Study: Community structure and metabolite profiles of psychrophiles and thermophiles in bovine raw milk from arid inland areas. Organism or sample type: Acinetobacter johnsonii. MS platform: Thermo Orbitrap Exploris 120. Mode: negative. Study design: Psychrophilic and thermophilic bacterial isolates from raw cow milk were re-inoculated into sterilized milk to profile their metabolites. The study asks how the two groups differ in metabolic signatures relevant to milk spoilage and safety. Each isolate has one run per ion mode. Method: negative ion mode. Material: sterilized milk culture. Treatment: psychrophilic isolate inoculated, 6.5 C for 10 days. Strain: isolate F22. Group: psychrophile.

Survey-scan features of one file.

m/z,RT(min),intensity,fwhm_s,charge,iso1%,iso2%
207.0516,7.17,1.4e5,3,-,-,-
406.3079,7.17,1.5e5,3,-,-,-
533.1208,7.17,1.6e5,9,-,-,-
891.1750,7.17,1.4e5,3,-,-,-
932.5766,7.18,1.7e5,6,-,-,-
585.3308,7.18,1.6e5,5,-,-,-
662.2794,7.18,1.4e5,6,-,-,-
931.6164,7.18,1.3e5,4,-,-,-
949.4196,7.18,1.3e5,2,-,-,-
710.4707,7.18,1.2e5,2,-,-,-
738.5106,7.18,1.2e5,1,-,-,-
863.6475,7.18,1.1e5,3,-,-,-
877.2181,7.18,1.5e5,5,-,-,-
870.5641,7.18,1.5e5,8,-,-,-
508.3515,7.18,1.4e5,5,-,-,-
688.5674,7.18,1.1e5,5,-,-,-
766.5394,7.19,1.7e5,9,-,-,-
715.1306,7.19,1.5e5,8,-,-,-
682.5127,7.19,1.5e5,14,-,-,-
680.6217,7.19,1.3e5,3,-,-,-
899.5342,7.19,1.3e5,2,-,-,-
447.0846,7.20,1.6e5,5,-,-,-
885.6852,7.20,1.1e5,4,-,-,-
396.3937,7.20,1.5e5,6,-,-,-
670.4560,7.20,1.4e5,2,-,-,-
646.1564,7.20,1.4e5,2,-,-,-
838.1936,7.21,1.7e5,5,-,-,-
125.9293,7.21,1.6e5,21,-,-,-
792.2876,7.21,1.3e5,5,-,-,-
632.1720,7.21,1.7e5,11,-,-,-
913.5686,7.21,1.3e5,4,-,-,-
713.6506,7.21,1.2e5,3,-,-,-
132.8682,7.22,1.7e5,18,-,-,-
707.4898,7.22,1.6e5,5,-,-,-
989.7706,7.22,1.5e5,4,-,-,-
134.8659,7.22,1.4e5,2,-,-,-
782.0979,7.22,1.4e5,5,-,-,-
616.5438,7.22,1.2e5,4,-,-,-
112.9860,7.22,1.4e5,6,-,-,-
585.3001,7.23,1.5e5,23,-,-,-
